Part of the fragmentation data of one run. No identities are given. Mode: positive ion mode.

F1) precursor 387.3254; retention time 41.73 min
201.053[100]
369.320[19]
219.038[14]
173.041[10]
243.183[6]
201.911[5]
329.202[4]
302.958[4]
217.162[4]
370.422[3]

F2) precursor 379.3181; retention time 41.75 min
361.414[100]
323.327[13]
97.112[11]
362.303[11]
111.081[10]
123.130[7]
169.096[6]
151.192[6]
370.813[6]
267.317[5]

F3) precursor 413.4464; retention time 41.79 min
301.141[100]
189.016[17]
302.144[12]
171.006[7]
128.954[3]
237.954[2]

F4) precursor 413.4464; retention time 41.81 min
301.145[100]
395.367[39]
396.379[14]
302.167[13]
352.987[8]
329.121[8]
405.392[7]
377.260[6]
269.322[5]
135.128[5]

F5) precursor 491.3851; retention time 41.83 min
473.535[100]
474.532[20]
447.457[14]
431.368[12]
449.502[11]
483.006[8]
239.157[8]
483.702[8]
435.517[8]
445.412[7]

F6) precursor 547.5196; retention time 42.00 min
210.204[100]
530.616[70]
227.209[28]
529.612[10]
512.612[3]
531.635[3]
209.180[2]
513.666[2]
487.423[1]
511.524[1]

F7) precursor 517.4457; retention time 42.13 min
405.416[100]
363.372[16]
502.507[12]
499.507[4]
445.544[3]
406.370[2]
251.255[2]
461.399[2]
364.365[1]

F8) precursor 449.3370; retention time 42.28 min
431.453[100]
432.382[21]
433.174[21]
391.388[17]
406.288[12]
404.322[12]
393.264[9]
163.186[8]
295.121[7]
403.367[6]

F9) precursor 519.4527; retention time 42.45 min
407.342[100]
406.375[70]
501.467[21]
405.440[18]
504.564[16]
365.408[12]
364.303[10]
502.582[7]
461.345[6]
447.509[6]

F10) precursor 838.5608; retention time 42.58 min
779.729[100]
653.768[20]
820.664[12]
184.024[10]
753.629[9]
802.770[9]
780.689[9]
778.659[8]
761.642[8]
682.948[6]

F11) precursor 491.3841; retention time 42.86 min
431.399[100]
474.501[88]
179.037[43]
446.476[39]
483.513[36]
403.314[35]
163.037[34]
447.476[34]
404.427[33]
417.404[29]

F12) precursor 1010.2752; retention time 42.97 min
636.249[100]
654.317[60]
340.043[13]
993.410[11]
992.586[6]
923.737[5]
608.331[5]
934.587[4]
697.922[4]
261.267[4]

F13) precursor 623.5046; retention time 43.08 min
313.276[100]
605.529[45]
339.383[45]
500.538[35]
606.565[32]
533.550[26]
337.310[22]
559.673[22]
563.474[21]
381.293[20]

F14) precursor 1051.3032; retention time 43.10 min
991.777[100]
717.516[68]
830.836[62]
966.689[61]
1009.461[33]
945.696[32]
1023.634[32]
993.365[30]
924.513[28]
753.431[25]

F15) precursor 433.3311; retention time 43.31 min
289.056[100]
275.047[77]
141.032[68]
127.006[58]
85.028[37]
307.123[27]
293.140[22]
99.042[15]
148.916[6]
320.929[3]

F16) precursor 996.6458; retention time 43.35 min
978.734[100]
834.603[49]
960.519[31]
845.746[28]
808.766[28]
654.822[27]
602.339[24]
708.885[23]
937.882[22]
920.701[21]

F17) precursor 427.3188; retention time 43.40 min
269.221[100]
307.264[40]
409.370[35]
315.264[26]
410.414[22]
217.036[20]
129.018[18]
287.301[14]
369.191[9]
297.079[9]

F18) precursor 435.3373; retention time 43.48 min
417.429[100]
377.458[87]
291.255[65]
277.230[65]
276.199[60]
290.222[59]
127.046[37]
128.145[33]
142.102[33]
141.119[32]

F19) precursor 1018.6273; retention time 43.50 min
856.674[100]
857.651[42]
958.772[4]
527.187[4]
509.233[3]

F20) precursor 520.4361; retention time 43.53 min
503.481[100]
475.580[11]
471.715[7]
435.192[6]
356.198[6]
504.317[5]
123.109[5]
407.450[5]
485.396[4]
444.181[4]

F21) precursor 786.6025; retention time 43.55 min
184.000[100]
768.719[10]
601.653[10]
645.722[5]
688.254[3]
476.528[3]
504.582[3]
727.523[3]
743.949[3]
742.527[2]

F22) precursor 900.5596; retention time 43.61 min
842.717[100]
841.731[62]
840.385[62]
646.520[39]
757.758[39]
658.523[36]
882.689[34]
798.733[28]
715.753[26]
609.269[25]

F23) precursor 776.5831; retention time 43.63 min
184.023[100]
591.681[33]
758.773[28]
759.606[8]
689.676[7]
652.845[6]
656.027[2]
733.481[2]
678.653[2]
635.676[2]

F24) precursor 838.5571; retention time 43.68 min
779.779[100]
653.761[30]
780.767[7]
778.837[7]
184.077[7]
820.921[5]
538.473[4]
761.776[3]
366.282[2]
631.786[2]

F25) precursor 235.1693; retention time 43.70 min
118.069[100]
217.189[23]
193.059[15]
179.145[7]
165.159[4]
189.176[4]
202.178[2]
218.773[2]
106.978[2]
160.098[2]

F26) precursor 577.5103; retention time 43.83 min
559.534[100]
238.183[41]
265.276[40]
237.202[37]
569.030[32]
266.324[32]
560.491[30]
517.392[28]
135.040[21]
547.542[17]

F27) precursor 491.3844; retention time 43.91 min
473.398[100]
474.448[30]
431.389[30]
446.403[26]
483.072[21]
455.467[16]
447.680[14]
449.357[12]
435.119[11]
432.521[9]

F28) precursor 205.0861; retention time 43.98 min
164.921[100]
187.924[98]
162.929[69]
149.132[54]
135.117[48]
121.058[41]
148.113[40]
111.883[37]
107.112[36]

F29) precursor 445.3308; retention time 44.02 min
429.177[100]
307.201[55]
138.998[31]
427.503[27]
141.149[26]
428.377[17]
305.285[15]
289.283[13]
287.137[11]
436.897[10]

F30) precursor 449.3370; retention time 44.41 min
431.457[100]
391.465[13]
433.208[10]
404.711[8]
432.366[8]
389.342[7]
438.872[7]
137.133[7]
343.962[6]
123.071[6]

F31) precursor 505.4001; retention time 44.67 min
487.540[100]
488.565[13]
417.448[11]
497.193[9]
319.398[9]
469.729[8]
475.359[7]
407.410[7]
403.334[6]
459.780[5]

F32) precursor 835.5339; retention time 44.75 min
776.745[100]
650.717[46]
748.678[35]
791.561[9]
652.767[6]
575.572[6]
821.970[5]
183.971[5]
647.523[4]
754.522[4]

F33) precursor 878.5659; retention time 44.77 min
286.908[100]
597.377[11]
791.620[9]
861.307[8]
615.530[6]
823.262[6]
819.729[5]
717.561[4]
818.447[4]
793.399[3]

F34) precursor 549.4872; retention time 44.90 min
341.340[100]
531.522[36]
313.221[22]
237.208[15]
489.482[13]
541.072[13]
239.287[12]
532.537[8]
265.227[7]
507.327[4]

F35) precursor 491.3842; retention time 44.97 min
473.499[100]
446.467[30]
433.408[20]
431.444[15]
455.439[13]
445.730[12]
474.464[12]
270.287[11]
377.242[10]
464.443[9]

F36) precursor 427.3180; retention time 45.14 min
427.320[100]
111.044[20]
129.054[11]
101.060[8]
394.030[6]
411.810[6]
216.150[6]
181.174[6]
259.157[6]
144.023[5]

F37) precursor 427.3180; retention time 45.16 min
269.226[100]
315.173[24]
287.311[23]
129.081[20]
410.652[16]
185.156[13]
353.283[8]
369.342[7]
111.065[7]
181.185[6]

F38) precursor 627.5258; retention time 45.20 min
340.388[100]
341.333[66]
339.332[58]
609.652[10]
270.185[8]
203.181[4]
269.235[4]
204.163[3]
610.636[3]
271.224[3]

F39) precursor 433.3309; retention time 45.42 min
275.084[100]
289.100[95]
141.053[53]
127.012[49]
149.008[45]
85.048[25]
293.142[23]
307.273[23]
99.063[12]
322.855[8]

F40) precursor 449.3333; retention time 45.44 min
309.211[100]
431.463[92]
290.251[80]
308.271[65]
141.154[61]
142.158[55]
291.255[53]
85.083[42]
307.327[32]
289.108[15]

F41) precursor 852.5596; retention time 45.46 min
765.671[100]
834.754[42]
184.076[38]
793.745[24]
792.629[21]
287.070[11]
667.860[10]
794.918[9]
833.891[9]
734.802[8]

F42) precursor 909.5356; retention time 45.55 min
283.019[100]
284.022[25]
285.023[12]
649.508[9]
627.526[8]
648.503[6]
340.292[5]
626.524[5]
339.289[4]
265.008[4]

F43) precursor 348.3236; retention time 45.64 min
340.389[100]
230.207[73]
221.171[69]
235.110[62]
138.151[50]
290.279[49]
273.063[42]
167.190[35]
267.151[35]
155.145[29]

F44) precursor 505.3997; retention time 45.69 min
487.529[100]
488.524[13]
497.152[13]
445.451[11]
421.408[10]
449.450[9]
337.273[7]
217.264[5]
359.206[5]
269.139[5]

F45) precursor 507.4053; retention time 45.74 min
461.698[100]
225.117[64]
448.547[61]
271.062[55]
241.035[49]
443.493[47]
253.142[45]
132.088[43]
156.193[43]
498.393[42]

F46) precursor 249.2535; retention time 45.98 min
132.080[100]
118.077[30]
176.168[11]
231.214[7]
161.129[4]
231.924[3]
203.246[3]
133.042[2]
164.107[2]
155.161[2]

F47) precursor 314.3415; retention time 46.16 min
272.050[100]
200.118[63]
229.058[47]
269.304[41]
305.370[37]
233.144[37]
195.172[29]
240.018[29]
254.033[28]
255.090[28]

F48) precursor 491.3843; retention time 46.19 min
473.452[100]
474.403[23]
483.141[11]
446.433[9]
447.428[7]
407.397[5]
417.443[5]
415.445[4]
379.404[4]
191.215[4]

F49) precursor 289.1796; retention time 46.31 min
106.084[100]
88.066[59]
227.180[53]
107.129[51]
229.235[45]
245.303[44]
165.191[42]
207.045[42]
121.030[42]
125.014[34]

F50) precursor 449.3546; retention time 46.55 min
141.063[100]
291.136[91]
290.134[86]
142.029[85]
309.197[54]
308.209[41]
85.060[39]
289.177[36]
99.039[30]
143.041[22]

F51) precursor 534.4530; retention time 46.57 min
516.526[100]
517.511[84]
525.772[19]
447.489[16]
490.171[16]
475.506[15]
474.343[15]
492.400[11]
498.730[10]
364.657[9]

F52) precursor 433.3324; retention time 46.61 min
289.118[100]
275.069[85]
141.049[62]
127.027[39]
148.975[39]
85.047[32]
415.368[25]
293.100[23]
321.003[23]
307.122[21]

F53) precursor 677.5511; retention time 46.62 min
184.073[100]
185.077[30]
186.078[13]
125.000[7]
98.984[1]

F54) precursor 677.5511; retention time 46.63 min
184.000[100]
185.007[42]
659.618[19]
186.068[16]
677.546[3]
619.535[2]
660.624[2]
621.479[1]

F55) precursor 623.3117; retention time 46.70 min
606.221[100]
267.208[50]
321.988[37]
606.902[5]
604.716[5]
249.218[3]
603.743[3]
567.473[2]
615.228[1]
371.237[1]

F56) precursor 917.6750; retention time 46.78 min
470.380[100]
471.395[59]
469.391[57]
286.984[13]
881.700[4]
832.679[3]
697.730[2]
831.936[2]
830.570[2]
899.823[2]

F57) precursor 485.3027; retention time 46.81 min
467.527[100]
468.465[59]
466.389[42]
425.371[34]
427.338[21]
463.317[20]
450.536[15]
433.386[13]
449.270[13]
440.366[12]

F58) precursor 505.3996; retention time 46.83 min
497.080[100]
475.412[82]
462.332[64]
275.244[62]
393.778[42]
361.341[42]
202.214[41]
460.414[41]
488.462[38]
461.377[35]

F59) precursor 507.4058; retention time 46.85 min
489.513[100]
448.415[15]
461.514[12]
490.551[8]
132.094[8]
419.399[6]
477.532[5]
253.089[5]
414.934[5]
446.719[4]

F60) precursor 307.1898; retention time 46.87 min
149.002[100]
167.031[29]
289.171[28]
141.043[26]
290.270[2]
250.884[2]
193.197[1]
137.139[1]
123.094[1]
125.036[1]

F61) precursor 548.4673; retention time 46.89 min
530.577[100]
531.627[47]
493.337[43]
512.819[21]
264.333[21]
540.139[17]
461.307[16]
475.384[12]
219.039[10]
540.750[10]

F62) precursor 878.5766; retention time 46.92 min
791.624[100]
860.843[19]
793.632[19]
287.081[18]
820.593[17]
792.628[12]
184.136[10]
697.644[9]
698.756[8]
861.770[8]

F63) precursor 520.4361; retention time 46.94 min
503.472[100]
502.544[78]
447.394[39]
264.243[24]
474.397[7]
462.434[6]
325.189[5]
478.521[5]
475.343[4]
251.237[4]

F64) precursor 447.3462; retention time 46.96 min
289.153[100]
141.078[82]
307.230[30]
85.070[22]
99.049[19]
148.981[4]
287.830[2]
286.877[2]
83.066[2]

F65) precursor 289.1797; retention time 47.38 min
106.061[100]
227.187[59]
191.188[57]
229.139[54]
185.230[38]
114.110[29]
259.207[28]
141.139[28]
271.200[27]
135.115[27]

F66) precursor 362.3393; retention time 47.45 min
345.374[100]
149.087[50]
302.264[41]
296.065[37]
305.255[26]
259.318[25]
192.167[23]
278.187[23]
113.136[23]
248.168[21]

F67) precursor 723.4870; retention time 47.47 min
184.073[100]
185.077[15]
540.474[11]
408.337[6]
212.826[5]
146.983[5]
577.516[5]
307.841[5]
524.789[5]

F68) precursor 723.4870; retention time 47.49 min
665.628[100]
538.596[65]
706.573[54]
664.579[53]
705.766[51]
599.534[47]
625.598[42]
184.033[39]
365.349[20]
663.668[20]

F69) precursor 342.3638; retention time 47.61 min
282.332[100]
324.288[4]

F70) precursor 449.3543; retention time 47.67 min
290.125[100]
291.123[99]
141.017[78]
142.044[56]
289.134[42]
85.069[25]
308.281[18]
309.212[17]
99.040[17]
143.120[16]

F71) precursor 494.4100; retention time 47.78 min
449.448[100]
448.484[24]
476.410[16]
477.479[6]
439.341[5]
487.203[2]
452.663[2]
434.531[2]
464.458[2]
436.491[1]

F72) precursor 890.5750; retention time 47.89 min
803.712[100]
872.855[78]
831.589[66]
287.018[51]
705.739[35]
804.789[35]
832.656[32]
585.740[25]
854.594[22]
859.724[21]

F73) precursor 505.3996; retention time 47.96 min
487.530[100]
488.425[27]
443.534[19]
460.524[18]
445.390[16]
337.656[16]
351.375[11]
489.386[11]
361.339[10]
205.054[8]

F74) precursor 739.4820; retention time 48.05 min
680.594[100]
503.461[19]
598.655[11]
694.661[10]
721.591[9]
603.601[7]
556.509[6]
184.041[5]
615.785[5]
303.347[4]

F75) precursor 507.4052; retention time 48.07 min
462.476[100]
489.587[85]
461.453[17]
471.492[10]
448.759[10]
495.478[9]
490.463[8]
225.152[6]
491.318[5]
243.091[5]

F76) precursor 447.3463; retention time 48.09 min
289.100[100]
141.050[64]
307.175[20]
85.074[17]
99.022[13]
148.952[7]

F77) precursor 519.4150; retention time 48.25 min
501.585[100]
502.510[18]
461.481[15]
483.558[8]
463.455[8]
355.428[8]
510.359[8]
511.190[7]
459.302[6]
444.842[6]

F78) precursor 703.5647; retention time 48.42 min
184.000[100]
184.983[27]
685.641[14]
186.048[8]
686.638[1]

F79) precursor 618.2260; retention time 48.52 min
600.693[100]
599.589[98]
601.551[23]
521.639[22]
574.631[21]
368.218[21]
557.493[19]
583.503[18]
291.296[16]
558.660[15]

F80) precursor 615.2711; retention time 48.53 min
598.327[100]
239.206[30]
597.606[24]
342.014[18]
240.214[9]
241.221[8]
339.909[6]
341.036[5]
607.003[2]
596.105[2]

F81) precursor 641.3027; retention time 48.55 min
517.625[100]
623.461[41]
583.583[24]
624.629[14]
596.497[10]
581.602[10]
495.651[10]
539.562[9]
585.693[8]
384.434[7]

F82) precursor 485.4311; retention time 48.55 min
429.255[100]
344.184[44]
381.089[42]
330.176[37]
423.974[32]
196.999[28]
94.036[26]
368.180[25]

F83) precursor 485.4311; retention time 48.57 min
429.242[100]
468.518[36]
425.440[25]
430.393[24]
345.306[16]
427.494[13]
243.057[13]
359.364[12]
439.484[11]
476.962[11]

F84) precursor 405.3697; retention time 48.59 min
293.234[100]
294.251[12]
167.109[2]
388.431[2]
251.163[2]
307.384[2]
363.179[1]
265.206[1]
109.030[1]
347.371[1]

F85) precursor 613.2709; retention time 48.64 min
596.214[100]
239.216[43]
340.050[20]
594.343[4]
221.245[2]

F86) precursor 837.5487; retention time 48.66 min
654.615[100]
184.073[60]
778.607[39]
652.538[17]
146.982[10]
641.667[5]
188.057[5]
93.888[5]
301.717[5]
374.426[4]

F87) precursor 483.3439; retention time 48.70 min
465.342[100]
466.442[99]
343.190[73]
329.255[54]
474.773[18]
427.336[17]
438.470[15]
425.416[11]
423.459[11]
441.448[10]

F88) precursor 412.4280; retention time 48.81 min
301.141[100]
189.016[25]
171.005[11]
95.046[2]
156.179[2]
221.756[2]
376.921[2]
377.873[2]
232.052[2]

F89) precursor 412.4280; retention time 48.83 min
301.172[100]
395.447[61]
394.417[58]
377.429[24]
352.416[9]
356.364[8]
349.310[7]
367.407[7]
404.127[6]
171.065[5]

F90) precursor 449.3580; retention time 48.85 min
291.257[100]
290.182[92]
141.065[69]
289.187[57]
142.098[51]
431.461[41]
308.253[26]
85.042[20]
309.210[19]
99.039[18]

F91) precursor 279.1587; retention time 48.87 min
205.063[100]
149.008[28]
167.073[17]
261.254[10]
204.015[4]
221.105[3]
237.206[2]
258.320[2]
99.051[2]
143.131[1]

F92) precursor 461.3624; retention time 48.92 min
289.100[100]
141.047[96]
303.084[79]
307.176[67]
155.032[59]
321.160[51]
99.030[46]
85.034[43]
83.047[11]
148.940[10]

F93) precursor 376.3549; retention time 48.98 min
358.402[100]
359.353[63]
361.396[21]
191.159[19]
298.266[19]
302.251[18]
271.319[17]
293.313[16]
123.112[16]
348.370[16]

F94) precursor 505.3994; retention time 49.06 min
487.528[100]
488.407[20]
447.437[16]
445.358[12]
496.359[9]
463.306[8]
469.547[7]
460.471[7]
283.231[6]
329.287[6]

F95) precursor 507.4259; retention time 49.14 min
462.427[100]
461.746[21]
489.474[14]
490.463[3]
460.785[2]
132.130[1]

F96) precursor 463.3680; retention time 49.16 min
351.248[100]
305.309[54]
446.225[54]
290.253[50]
291.188[48]
304.298[47]
141.052[46]
142.114[44]
98.984[34]
155.128[33]

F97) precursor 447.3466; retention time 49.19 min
289.139[100]
141.067[64]
307.203[25]
85.061[17]
149.054[13]
99.055[13]
391.319[1]

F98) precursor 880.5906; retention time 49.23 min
286.952[100]
793.654[24]
556.664[10]
862.853[7]
821.732[5]
794.602[5]
597.285[5]
184.011[4]
575.474[4]
521.364[3]

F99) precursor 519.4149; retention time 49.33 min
501.552[100]
263.284[22]
262.240[17]
502.563[14]
461.388[14]
459.448[8]
483.367[8]
401.261[6]
510.701[6]
474.222[6]

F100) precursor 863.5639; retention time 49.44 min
603.725[100]
678.673[73]
581.493[25]
845.799[16]
827.750[12]
805.166[11]
339.381[8]
599.420[8]
818.849[8]
846.784[8]

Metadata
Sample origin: Homo sapiens
Acquired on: LTQ Orbitrap Velos
Sample: method: lipidomics LC-MS/MS, positive mode, HSS T3, LTQ Orbitrap Velos; material: primary lung fibroblasts; time: 36 h; treatment: icMERS-CoV infection
Project: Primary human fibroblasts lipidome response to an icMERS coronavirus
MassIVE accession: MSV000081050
